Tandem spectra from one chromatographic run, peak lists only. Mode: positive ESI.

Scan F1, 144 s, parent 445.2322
265.1430;100.00
247.1343;31.37
266.1462;16.94
248.1364;11.41
145.1012;6.38
159.0831;6.21
194.0884;5.87
196.0867;5.54
359.1204;5.37
428.2350;5.37
158.0694;5.20
147.0526;4.70
183.1150;4.53
186.1038;4.36
93.0724;4.19
142.0782;4.19
143.0883;4.19
180.0700;4.19

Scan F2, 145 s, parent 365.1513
362.2339;100.00
363.1956;81.60
161.0629;73.71
146.0393;60.53
163.0827;60.53
259.0829;60.53
342.7290;60.53
193.0814;55.25
195.1006;55.25
267.1547;55.25
293.0926;55.25
253.0668;52.64
261.9356;52.64
281.1240;52.64
312.1856;52.64
315.1892;52.64
126.9822;50.00
132.0913;50.00

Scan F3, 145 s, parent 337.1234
265.2603;100.00
265.8046;100.00
136.0716;91.65
312.6846;91.65
275.1393;87.48
317.3247;87.48
116.0724;83.30
181.0504;83.30
227.1729;83.30
313.1981;83.30
120.0787;79.13
143.1085;79.13
197.1359;79.13
281.1773;79.13
322.2524;79.13

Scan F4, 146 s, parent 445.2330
265.1429;100.00
247.1321;32.67
266.1472;16.05
193.0818;10.71
211.1090;9.30
248.1362;8.73
193.1034;8.45
217.1217;7.60
239.0436;7.32
171.0821;7.04
159.1143;6.76
303.1293;6.76
165.0511;6.48
194.0910;6.48
241.1353;6.48
361.1032;6.48
382.1074;6.48
441.8733;6.48

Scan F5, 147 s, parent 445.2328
265.1436;100.00
266.1443;16.78
247.1328;10.58
235.1337;8.61
217.1226;7.76
193.0878;6.21
283.1663;4.94
248.1343;4.79
429.2416;4.65
211.1089;3.95
442.9019;3.95
131.0536;3.81
217.0928;3.81
208.1140;3.67
427.1655;3.52
107.0487;3.38
119.0828;3.38
133.0664;3.38

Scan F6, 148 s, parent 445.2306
265.1426;100.00
266.1485;25.95
247.1316;21.57
248.1381;11.08
229.1210;10.50
193.0849;9.62
159.0807;9.33
435.7180;8.16
147.0823;7.58
111.0388;7.29
117.0721;6.99
205.1173;6.99
218.1193;6.99
438.2657;6.99
426.2047;6.71
107.0919;6.41
169.1140;6.41
253.0446;6.41

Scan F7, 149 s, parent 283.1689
281.1355;100.00
265.1447;71.75
121.1009;61.16
247.1266;44.71
125.0961;38.81
265.2474;38.81
110.9781;31.76
97.0733;29.40
123.0786;29.40
165.0639;29.40
117.0920;28.22
161.1335;28.22
97.1008;27.06
139.0751;27.06
185.1340;27.06
233.2117;27.06
101.0553;25.88
181.1708;25.88

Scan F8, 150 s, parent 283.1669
265.1395;100.00
260.0886;51.95
209.1874;49.38
243.2280;46.77
251.0878;42.88
193.0869;40.27
102.0984;37.67
281.1376;37.67
227.0768;32.47
242.0810;32.47
126.0987;29.88
139.1431;29.88
109.1019;28.58
121.1047;28.58
103.0741;27.28
169.1554;27.28
214.0308;27.28
220.1176;27.28

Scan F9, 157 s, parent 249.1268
187.0742;100.00
191.1084;77.97
128.0624;64.73
217.0854;57.39
233.0781;57.39
157.0867;54.44
167.0717;51.50
115.0543;50.00
214.1138;48.55
132.9060;47.08
167.1047;45.60
206.0984;42.66
137.1358;39.71
131.0842;38.26
205.0664;38.26
146.0873;36.79
159.0784;36.79
175.1103;36.79

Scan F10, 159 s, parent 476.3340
459.2805;100.00
177.1132;43.77
460.2771;30.93
133.0858;23.02
283.1745;14.34
461.2885;13.96
296.1228;11.32
415.2552;10.57
241.0860;9.81
189.1046;9.44
241.1478;9.44
308.1135;9.44
343.2113;9.44
93.0666;9.06
225.0871;9.06
305.1856;9.06
182.0764;8.30
331.1570;8.30

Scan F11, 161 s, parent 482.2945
205.0892;100.00
133.0459;70.02
328.6545;70.02
181.0504;62.52
201.1338;57.50
369.0999;57.50
480.2126;57.50
250.0805;55.02
125.0939;52.51
479.2767;52.51
115.1169;50.00
182.0415;50.00
330.0906;50.00
365.1458;50.00
120.0797;47.49
159.0808;47.49
173.1217;47.49
194.0745;47.49

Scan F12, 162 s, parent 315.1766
279.1379;100.00
149.0591;56.69
211.0755;43.65
105.0331;20.52
280.1436;20.52
213.0974;17.26
128.0666;13.02
115.0559;12.71
297.1477;12.71
151.0363;11.40
237.0872;11.40
241.0888;11.40
123.0464;10.75
103.0541;10.42
270.1248;10.42
120.0785;10.10
199.0761;10.10
205.0961;9.45

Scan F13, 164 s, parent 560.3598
543.3011;100.00
544.3071;28.17
545.3036;21.42
181.0499;20.24
177.1129;15.87
137.0591;15.48
189.1075;10.31
129.0676;9.92
133.0860;9.52
250.1227;9.52
161.0604;9.12
305.1510;9.12
373.1408;9.12
479.0420;9.12
175.0446;8.73
438.2494;8.73
482.1627;8.73
145.0871;8.33

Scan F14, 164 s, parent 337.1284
299.1310;100.00
295.1214;85.73
317.1337;85.73
335.1222;85.73
189.0938;82.17
202.1022;82.17
162.0612;78.60
257.0804;78.60
181.0880;75.03
319.1585;75.03
166.0859;71.46
173.1323;71.46
191.1168;71.46
205.1292;71.46
265.1212;71.46
277.2342;71.46
116.0596;67.90
159.0658;67.90

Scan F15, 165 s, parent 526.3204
181.0499;100.00
343.0974;77.65
268.0883;55.27
153.0556;53.94
283.1444;50.00
267.1841;48.67
521.5541;40.80
167.0752;34.20
434.8722;34.20
185.0805;30.27
285.1755;30.27
476.0268;30.27
129.0676;28.96
212.1040;28.96
237.1173;28.96
263.1728;28.96
284.1591;28.96
179.0736;27.63

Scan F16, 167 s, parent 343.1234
181.0498;100.00
163.0746;44.09
105.0313;26.27
182.0528;21.20
164.0762;15.66
199.0619;15.42
185.1617;9.16
213.1601;9.16
327.0739;8.92
325.0937;8.67
341.2671;8.67
140.0503;8.44
145.0486;8.19
272.1561;7.47
146.1160;6.51
200.0664;6.26
183.1095;5.78
193.0536;5.78

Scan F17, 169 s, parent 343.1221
181.0502;100.00
163.0768;58.06
325.0909;22.05
105.0326;16.66
182.0528;14.78
183.0533;14.78
138.0301;12.10
199.0637;11.56
164.0784;9.95
108.0176;9.41
261.0770;9.41
323.1878;8.33
145.0509;8.06
213.1561;8.06
239.1665;8.06
127.0784;7.53
127.0403;7.26
132.0798;7.26

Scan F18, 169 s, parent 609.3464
365.1263;100.00
353.2016;51.67
589.3454;51.67
341.0634;46.67
444.6776;41.67
606.8550;40.01
151.0475;38.34
151.0769;36.68
233.0861;36.68
291.9804;36.68
366.6667;36.68
385.0821;36.68
483.0880;36.68
606.1891;36.68
163.0622;35.01
263.1001;35.01
281.0771;35.01
337.0954;35.01

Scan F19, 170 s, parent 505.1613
279.0840;100.00
209.1520;91.31
177.1603;86.97
293.1263;80.45
329.1376;78.28
311.1252;73.89
493.4955;65.20
479.2719;60.86
175.0444;58.69
158.0342;54.34
219.0863;54.34
440.7663;54.34
195.1782;52.17
149.0530;50.00
494.7727;50.00
159.0505;47.83
181.0521;47.83
183.0648;47.83

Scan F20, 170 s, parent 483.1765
181.0489;100.00
231.0660;22.90
343.0984;20.61
182.0528;19.85
153.0568;16.80
232.0683;15.65
140.0459;14.12
207.0661;12.60
212.1038;11.83
339.0945;10.69
127.0851;9.92
481.2366;9.92
199.0749;9.16
463.2431;9.16
123.0441;8.78
147.0452;8.78
373.1018;8.78
159.0534;8.40

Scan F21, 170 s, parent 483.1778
181.0492;100.00
343.0994;15.33
182.0542;11.61
325.0959;11.01
207.0640;8.63
153.0512;8.18
199.0578;8.04
283.0785;7.89
231.0621;7.29
140.0466;6.55
313.0970;5.51
326.0895;4.46
457.4122;3.87
200.0637;3.72
247.1056;3.57
98.0316;3.42
183.0514;3.42
249.0740;3.42

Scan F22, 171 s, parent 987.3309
505.1323;100.00
506.1350;32.25
507.1324;10.56
507.1760;10.56
217.0957;8.80
123.0785;7.92
509.1242;7.33
251.0718;7.04
424.2286;7.04
674.1606;7.04
190.0490;6.74
676.0874;6.74
730.7418;6.74
200.0637;6.45
252.0240;6.45
520.1606;6.45
797.2300;6.45
181.0483;6.16

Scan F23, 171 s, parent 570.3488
181.0487;100.00
133.0825;79.51
267.1263;76.90
494.6756;74.37
254.0322;69.23
157.0710;66.66
325.0851;61.55
528.9991;58.98
407.0357;56.41
415.1571;56.41
166.0590;53.84
539.2131;53.84
311.1399;51.27
131.0696;48.70
148.0716;48.70
152.0437;48.70
197.0744;48.70
361.1523;48.70

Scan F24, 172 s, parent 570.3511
219.1037;100.00
181.0472;77.99
361.1612;68.03
548.9656;62.00
175.0708;56.03
136.1179;51.99
436.1746;50.00
532.6636;50.00
167.0725;48.01
397.8228;48.01
550.1495;48.01
220.1087;46.02
502.1056;46.02
564.2801;46.02
182.0656;44.00
159.0807;42.01
255.0727;42.01
256.0834;42.01

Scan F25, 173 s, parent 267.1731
249.1086;100.00
265.1412;58.91
207.1013;25.77
189.0921;24.54
250.1143;24.54
231.1352;23.93
219.0952;19.02
253.1177;18.41
163.0877;17.18
192.1129;15.94
107.0487;15.34
115.0551;14.73
210.1280;14.73
223.0950;14.73
231.1062;14.73
119.0817;14.10
161.1284;14.10
202.0992;14.10

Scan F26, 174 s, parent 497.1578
181.0494;100.00
337.1043;29.52
182.0493;17.87
343.1017;17.68
325.0883;13.85
153.0523;11.04
199.0604;10.44
495.1809;9.84
338.1081;8.03
315.0867;6.83
457.2209;5.82
91.0522;5.02
122.0440;5.02
140.0488;4.62
147.0790;4.62
200.0777;4.62
267.1587;4.62
297.1089;4.62

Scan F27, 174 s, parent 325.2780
163.1325;100.00
285.2793;26.95
107.0700;16.32
145.1199;15.28
303.2869;13.21
164.1373;12.70
182.1032;10.10
323.1541;9.07
139.0446;7.51
202.1113;6.99
153.0901;6.48
291.1522;6.48
108.0735;6.22
109.0990;6.22
267.2662;6.22
149.0555;5.96
98.0296;5.70
117.0662;5.70

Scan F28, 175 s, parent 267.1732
249.1419;100.00
265.1429;62.96
153.0971;61.12
205.0918;55.56
137.1357;53.70
183.1159;53.70
207.1384;51.86
203.1490;42.60
247.0804;42.60
184.1045;40.74
209.1117;40.74
219.0853;40.74
137.0984;38.88
189.1236;38.88
153.0184;37.04
167.1084;37.04
191.1770;37.04
233.1082;37.04

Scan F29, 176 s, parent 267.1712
265.1421;100.00
110.1074;51.92
235.0946;46.17
163.1561;44.23
205.1201;42.31
234.1262;42.31
127.0269;40.39
250.1156;40.39
116.0637;38.48
121.1035;38.48
145.0653;38.48
209.1165;38.48
106.0431;36.54
233.2236;36.54
187.0743;30.76
229.2132;30.76

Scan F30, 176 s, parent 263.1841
182.1062;100.00
227.1644;14.23
235.0621;10.77
245.1414;9.85
154.0786;9.31
219.0889;9.31
237.1017;7.67
201.0828;7.48
247.0930;6.75
163.0276;5.47
193.0772;5.11
113.0273;4.93
128.0620;4.93
145.0174;4.93
130.9466;4.75
175.0619;4.75
246.1494;4.75
148.9559;4.56

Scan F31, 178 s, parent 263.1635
227.1273;100.00
245.1382;62.70
189.1118;44.85
209.1546;35.33
227.1623;32.15
125.0958;29.76
171.1030;29.76
143.1057;23.80
246.1406;23.41
228.1313;22.62
182.1074;17.46
235.0571;15.48
172.1048;15.08
179.1161;10.71
229.0918;10.71
218.1576;10.31
126.1040;9.92
191.1415;9.52

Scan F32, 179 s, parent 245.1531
171.1015;100.00
125.0960;57.86
198.1856;55.12
189.1102;41.50
227.1283;36.06
191.1048;34.03
228.1333;34.03
185.1130;31.98
187.0125;26.54
209.1147;24.51
219.0902;20.42
193.0537;19.74
243.0675;19.05
149.0967;18.37
129.0585;17.70
180.0859;17.02
202.0509;17.02
139.0914;16.33

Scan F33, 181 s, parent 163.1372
107.0709;100.00
163.1338;88.28
101.0971;20.53
105.0337;12.61
108.0755;10.56
145.1214;9.68
119.0622;8.80
99.9681;7.33
107.0404;7.33
119.0860;6.74
149.9865;6.45
103.0548;6.16
120.0774;6.16
131.0513;5.57
142.0662;5.57
139.9779;4.10

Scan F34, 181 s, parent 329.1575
311.1292;100.00
293.1145;82.52
237.0907;69.04
211.0740;67.48
312.1300;47.61
291.1035;41.26
149.0590;40.09
263.1058;26.20
275.1032;26.20
219.0787;25.39
165.0685;21.42
141.0703;21.03
202.0773;21.03
241.0841;19.45
152.0618;19.04
231.0765;18.65
195.0771;17.46
153.0715;16.27

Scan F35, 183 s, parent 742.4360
163.1320;100.00
265.1056;73.20
256.1565;70.76
168.0737;60.96
266.1125;60.96
181.0464;58.53
245.1157;58.53
425.1586;58.53
181.0904;53.65
261.0899;51.22
290.0879;51.22
121.0686;48.78
162.0863;48.78
235.0947;48.78
249.1569;48.78
279.0841;48.78
407.1760;48.78
503.1035;48.78

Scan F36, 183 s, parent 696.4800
679.4098;100.00
600.1972;39.80
680.4156;37.76
681.4291;37.76
265.1126;35.72
353.2229;34.71
133.0842;31.64
600.6968;30.63
383.2001;28.59
122.0374;26.55
663.3380;26.55
234.0959;25.52
460.1034;25.52
433.1942;24.50
331.0953;23.47
393.1414;23.47
510.1699;23.47
520.1832;23.47

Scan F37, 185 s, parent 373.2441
211.1696;100.00
193.1583;46.53
191.1437;46.19
109.1003;39.94
185.1149;35.06
175.1486;32.64
133.1018;28.81
123.0785;25.34
135.1165;18.41
137.0969;16.32
212.1720;16.32
171.1011;14.23
153.1274;13.54
209.1572;13.54
179.0684;13.20
110.1042;12.50
177.0492;12.15
194.1618;11.46

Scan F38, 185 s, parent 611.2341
303.0868;100.00
153.0197;35.96
304.0898;32.01
465.1313;26.88
413.1232;26.49
233.0731;23.32
147.0642;22.53
177.0541;20.15
449.1421;19.76
195.0255;17.79
431.1374;16.60
421.1913;15.01
245.0444;13.83
345.0939;13.44
151.0769;12.26
414.1198;12.26
605.0394;11.07
129.0530;10.67

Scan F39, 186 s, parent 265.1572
209.1176;100.00
205.0863;89.01
190.0652;73.63
217.0855;61.52
128.0597;53.86
245.0689;49.45
123.1137;45.06
173.0583;45.06
147.0419;43.95
263.1249;41.75
263.0821;40.65
115.0527;39.56
123.0784;38.45
147.1142;35.15
231.1376;35.15
191.1099;32.96
175.0706;30.76
119.9707;29.68

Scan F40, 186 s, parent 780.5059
763.4274;100.00
765.4363;38.88
764.4313;36.67
480.7137;34.45
198.0887;29.99
292.8303;28.89
134.0917;26.67
247.0774;26.67
175.1075;25.55
437.2421;25.55
451.2799;25.55
514.1561;25.55
667.2144;25.55
97.0654;24.43
182.0548;24.43
369.1377;24.43
452.0954;24.43
726.0142;24.43

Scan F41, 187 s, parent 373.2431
211.1688;100.00
193.1583;25.27
135.1147;22.72
212.1711;19.10
119.0859;16.35
188.1029;14.65
109.1020;13.81
177.1131;13.16
194.1620;12.74
175.1485;11.89
133.0880;8.92
151.1470;8.49
165.1661;8.49
137.0946;8.28
285.1148;7.22
179.0722;5.94
213.1728;5.94
326.0895;5.94

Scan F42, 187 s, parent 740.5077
723.4331;100.00
367.2152;49.50
724.4325;40.77
133.0867;33.00
738.0044;28.15
181.0450;27.18
198.1168;26.20
309.1962;26.20
161.1032;24.27
482.7910;24.27
209.1147;23.29
248.1161;23.29
409.2198;23.29
580.3559;23.29
627.3807;23.29
232.9597;22.33
317.1723;22.33
544.6328;22.33

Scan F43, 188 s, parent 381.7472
373.2143;100.00
373.7130;45.63
362.2211;32.03
370.7333;26.22
177.1107;23.30
362.7254;21.03
188.0985;16.50
374.2194;13.92
133.0871;11.98
232.1294;11.65
276.1525;11.65
363.2245;11.00
371.2375;10.68
379.2432;10.36
243.1566;9.39
309.1866;9.06
197.1051;8.42
232.0793;8.42

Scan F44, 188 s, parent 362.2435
177.1128;100.00
163.0749;90.61
133.0862;76.93
221.1366;57.00
199.1263;29.29
155.0980;28.50
243.1524;24.61
105.0330;22.26
164.0781;17.58
178.1196;16.79
265.1641;16.79
327.2156;14.45
284.0818;13.67
341.1811;13.28
250.0814;12.89
167.0662;11.71
200.1424;11.71
343.1541;11.71

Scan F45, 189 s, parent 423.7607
415.2242;100.00
415.7258;51.95
413.2506;40.14
413.7507;33.69
252.1300;30.83
404.7324;26.51
412.7476;26.51
404.2330;20.07
416.2285;18.64
296.1559;16.49
208.0953;16.13
261.1172;16.13
305.1558;14.33
318.1634;14.33
405.2246;14.33
133.0888;13.98
421.1985;13.26
403.1342;11.83

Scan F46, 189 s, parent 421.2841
415.2256;100.00
412.7472;74.27
413.2481;42.19
415.7251;37.55
404.7343;35.45
133.0859;34.59
416.2296;18.98
404.2294;17.30
340.1828;14.34
99.0448;13.93
205.0834;12.66
331.1703;12.66
255.9529;12.24
241.1307;11.82
260.1094;10.97
266.1060;10.55
138.1013;10.13
151.0916;10.13

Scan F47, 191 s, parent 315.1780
107.0490;100.00
133.0653;68.36
149.0595;36.74
191.1067;17.93
134.0670;15.11
297.1505;10.37
121.0659;9.84
108.0529;8.79
103.0534;6.33
279.1344;6.33
177.0915;5.80
195.1005;5.10
179.1825;4.92
271.0976;4.92
213.0952;4.75
243.1183;4.75
149.0943;4.57
225.2292;4.57

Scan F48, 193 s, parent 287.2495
184.1698;100.00
285.2789;17.91
185.1722;12.74
103.0745;7.58
167.1444;6.61
117.0923;6.29
177.1603;6.13
271.1271;5.65
270.1982;5.32
125.1005;4.68
280.1113;4.52
147.1184;4.03
97.1007;3.87
181.1653;3.71
247.0841;3.71
97.0635;3.55
108.0920;3.55
251.1328;3.55

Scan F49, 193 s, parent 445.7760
437.2357;100.00
435.2561;50.00
426.7540;44.68
437.7385;40.58
426.2440;22.13
443.2755;22.13
443.7710;20.50
434.7627;19.26
438.2433;18.44
233.0806;18.03
391.1982;15.58
133.0846;14.34
149.0627;12.29
349.1843;12.29
427.2358;11.47
228.8509;11.07
315.6904;11.07
377.2339;11.07

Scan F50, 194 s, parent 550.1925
337.1039;100.00
181.0484;38.24
547.1690;33.03
283.1777;26.95
338.1080;26.07
233.0754;23.46
490.2944;23.46
519.0004;23.46
151.0378;22.60
251.0749;20.86
520.7684;20.86
146.0921;19.99
387.0237;19.99
546.6452;19.99
184.0562;19.12
215.1054;19.12
229.9139;19.12
279.1240;19.12

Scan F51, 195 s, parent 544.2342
181.0501;100.00
343.1034;39.36
185.0804;36.62
199.0602;24.57
337.1037;24.00
153.0531;18.31
182.0529;10.58
140.0472;9.33
125.0596;8.99
338.1094;6.82
325.0958;6.48
154.0626;5.69
344.1118;5.35
138.0299;4.44
200.0639;4.21
527.1566;4.21
305.1566;4.10
133.0877;3.98

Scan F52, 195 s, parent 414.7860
233.0784;100.00
406.2455;50.88
234.0860;13.88
133.0853;13.37
406.7486;12.85
205.1319;12.60
404.2288;12.08
221.1384;11.82
407.2439;11.05
177.1094;10.54
243.1507;8.74
265.1647;7.97
195.1422;6.68
210.1136;6.43
397.2955;6.43
232.1274;6.17
290.1151;6.17
362.2186;6.17

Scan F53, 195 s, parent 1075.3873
549.1589;100.00
550.1614;26.93
551.1641;11.19
213.1301;9.09
199.0554;8.39
325.1138;8.39
211.1292;7.69
208.0638;7.34
395.2020;7.34
547.2280;7.34
596.2448;7.34
805.6219;7.34
853.7556;7.34
241.0767;6.99
336.2013;6.99
500.1962;6.99
120.0840;6.64
167.1008;6.64

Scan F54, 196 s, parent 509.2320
181.0485;100.00
325.0896;15.72
343.1015;15.10
138.0305;11.63
140.0468;10.69
344.1020;10.38
273.1081;8.81
132.1004;8.49
457.1853;7.86
149.0943;6.92
155.0765;6.92
209.0773;6.92
263.0725;6.92
267.0863;6.92
110.0730;6.60
153.0526;6.60
166.0359;6.60
181.9503;6.60

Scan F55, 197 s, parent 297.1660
257.2476;100.00
279.1382;52.78
275.2576;28.34
223.0760;17.26
151.0396;16.28
280.1436;14.66
279.1007;13.35
239.2340;13.02
144.0900;12.71
133.0627;11.08
194.0661;10.10
237.0932;9.12
263.1693;9.12
211.1349;8.80
238.1020;8.80
141.0562;8.47
211.1696;8.14
224.0789;8.14

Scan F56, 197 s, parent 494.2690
151.0392;100.00
313.0912;54.15
169.0502;26.83
153.0541;24.94
185.0806;24.23
125.0587;18.53
295.0813;13.78
275.0937;9.74
152.0421;9.27
170.0543;8.79
209.0888;8.55
154.0597;7.60
237.0957;7.36
211.0569;7.13
298.1559;7.13
279.1366;6.65
139.0422;6.41
108.0197;6.18

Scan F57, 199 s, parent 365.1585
309.1667;100.00
363.1790;94.47
251.1279;48.17
148.1248;46.31
265.0107;44.45
327.1637;44.45
95.0913;42.61
363.2786;42.61
168.0708;40.75
351.1830;40.75
163.0647;38.89
206.0924;38.89
293.1433;38.89
307.9213;38.89
331.1494;38.89
143.0822;37.04
154.0605;37.04
191.1028;37.04

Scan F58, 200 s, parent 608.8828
600.3344;100.00
606.8699;88.65
606.3714;73.01
607.3724;71.28
597.8558;68.65
437.2414;54.78
600.8306;52.18
598.3592;38.27
393.2083;35.64
305.1555;33.04
525.2806;33.04
133.0874;32.16
337.1156;29.57
157.0833;28.69
365.1395;28.69
598.8610;27.82
162.1064;26.09
313.0957;25.21

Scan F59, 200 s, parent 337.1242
335.1825;100.00
141.0230;28.40
202.1329;28.40
236.0955;25.00
319.0763;25.00
235.1677;23.86
155.1086;22.72
190.0680;22.72
215.1038;17.04
335.1360;17.04

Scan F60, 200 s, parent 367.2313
365.1378;100.00
365.1925;36.35
251.1268;17.81
309.1689;14.26
265.1403;8.79
207.0984;8.31
223.9509;6.89
308.9479;6.18
353.1392;5.70
125.0604;5.46
148.1200;5.22
310.1757;5.22
218.0869;4.99
307.0916;4.99
349.2042;4.99
167.1033;4.75
175.1496;4.75
335.1459;4.75

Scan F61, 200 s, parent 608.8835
606.8694;100.00
600.3345;93.07
606.3690;91.63
437.2407;77.77
305.1603;76.37
597.8503;76.37
589.3397;54.18
177.1084;48.61
598.3632;44.46
291.1690;40.28
133.0862;38.88
349.1800;38.88
311.1744;37.49
589.8970;37.49
265.1347;36.12
307.0812;36.12
371.2302;36.12
561.1342;36.12

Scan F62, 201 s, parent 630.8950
628.8887;100.00
628.3817;69.04
622.3496;43.31
620.3711;36.64
622.8544;36.64
619.8712;36.17
629.3856;36.17
305.1620;28.09
365.1391;27.12
623.3646;16.19
133.0860;15.71
305.1333;15.71
566.2794;15.71
393.2068;14.28
437.2266;14.28
608.8109;14.28
325.6982;13.33
578.6184;13.33

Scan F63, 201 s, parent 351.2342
349.2002;100.00
293.1399;37.51
277.1147;35.94
197.0715;34.38
210.0991;32.81
106.0758;31.25
110.1126;29.68
167.0262;29.68
167.0699;29.68
183.0945;29.68
221.1186;29.68
273.1081;29.68
235.0921;28.13

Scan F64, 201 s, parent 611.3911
327.2062;100.00
367.1095;86.96
133.0859;78.29
195.1199;78.29
243.1245;71.74
609.3539;69.56
177.1083;65.22
142.1041;60.89
297.1533;58.70
589.8350;58.70
437.2395;56.52
469.2661;56.52
525.2946;56.52
603.9689;56.52
137.0659;54.37
460.9481;54.37
608.3187;54.37
111.0424;52.18

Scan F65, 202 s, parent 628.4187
619.8683;100.00
620.3721;86.48
620.8589;68.94
365.1354;67.57
622.8510;64.86
623.3363;56.76
305.1565;50.00
622.3413;50.00
611.8531;48.66
261.1348;45.95
133.0868;44.61
547.2601;36.48
589.3516;33.79
620.9285;33.79
167.1110;32.43
192.1183;32.43
367.1389;32.43
341.9599;31.09

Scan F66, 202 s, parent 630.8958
622.3531;100.00
628.8817;93.08
628.3835;81.75
393.2156;61.74
622.8520;55.64
629.3876;52.18
620.3733;48.68
133.0845;46.09
619.8645;41.74
611.3510;40.88
155.0691;32.17
623.3522;32.17
620.8600;30.44
365.1373;29.57
482.2670;29.57
331.1786;28.69
305.1528;27.82
611.8466;27.82

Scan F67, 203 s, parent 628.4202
619.8721;100.00
133.0844;62.87
622.3424;62.87
622.8621;56.20
313.0959;50.47
393.2037;50.47
620.3716;48.58
365.1396;42.85
437.2445;42.85
620.8668;30.49
261.1285;27.62
510.7944;26.68
243.1308;24.76
281.1006;24.76
227.1279;22.87
431.1443;22.87
624.9879;22.87
197.0884;21.90

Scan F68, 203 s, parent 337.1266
335.1815;100.00
335.1340;56.67
296.1125;54.98
321.1753;41.65
144.0948;40.00
282.0180;40.00
165.1277;38.32
205.0863;38.32
133.0825;34.98
223.0950;34.98
237.1845;34.98
263.1303;34.98
119.0839;33.33
319.1977;33.33
151.0379;31.67

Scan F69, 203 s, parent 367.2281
365.1351;100.00
365.1962;19.53
251.1264;10.50
293.1315;10.21
309.1667;9.33
291.1610;9.04
250.0836;7.29
97.9804;6.99
192.0811;6.99
233.1125;6.99
196.0542;6.71
97.0655;6.41
195.0950;6.41
230.1220;6.41
252.1282;6.41
110.1022;6.12
133.0871;6.12
205.0806;6.12

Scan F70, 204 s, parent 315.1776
279.1367;100.00
149.0597;53.03
211.0758;39.89
280.1440;32.54
105.0351;21.26
237.0939;18.90
107.0488;17.85
150.0617;15.22
115.0551;14.70
117.0684;12.34
225.0888;12.07
241.0877;12.07
297.1513;11.81
131.0504;9.97
226.0946;9.97
199.0744;9.45
178.0931;7.87
99.0401;7.09

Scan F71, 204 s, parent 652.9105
337.1051;100.00
650.8976;78.88
650.3958;71.82
651.3972;70.41
644.8618;61.28
349.1870;52.11
644.3622;45.78
337.1344;42.97
642.3855;42.27
641.8907;41.57
133.0848;38.74
393.2078;33.80
261.1296;31.69
633.3728;28.18
338.0997;23.24
525.2841;23.24
463.2690;22.54
244.0835;21.14

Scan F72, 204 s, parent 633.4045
365.1352;100.00
630.8495;100.00
133.0845;69.09
323.1880;63.63
139.0797;50.92
622.3465;50.92
178.1090;45.47
287.1528;45.47
397.2322;45.47
413.0383;45.47
499.2319;45.47
209.0831;43.63
221.1187;43.63
316.1782;43.63
283.1766;41.82
340.2380;41.82
558.8386;41.82
112.0488;40.02

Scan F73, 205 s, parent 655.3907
652.8741;100.00
644.3606;64.42
653.3730;55.71
644.8593;36.93
653.8783;33.56
652.3396;26.85
437.2405;24.17
313.1615;20.81
481.2517;20.81
145.0630;17.45
151.0403;16.10
217.0987;16.10
419.2353;16.10
635.8299;16.10
176.1035;15.44
319.1094;15.44
349.1808;15.44
652.1692;15.44

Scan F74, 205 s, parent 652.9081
337.1068;100.00
650.9006;95.90
650.3994;63.26
525.2943;53.06
349.1842;51.01
644.3679;51.01
133.0957;48.99
338.1048;44.90
644.8627;35.73
155.0716;34.69
642.3890;34.69
336.1780;31.63
642.8810;30.61
157.0909;28.58
199.0965;27.55
402.9307;27.55
183.0784;26.53
217.0987;25.50

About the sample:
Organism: Homo sapiens
Instrument: maXis
Material: skin swab
Project: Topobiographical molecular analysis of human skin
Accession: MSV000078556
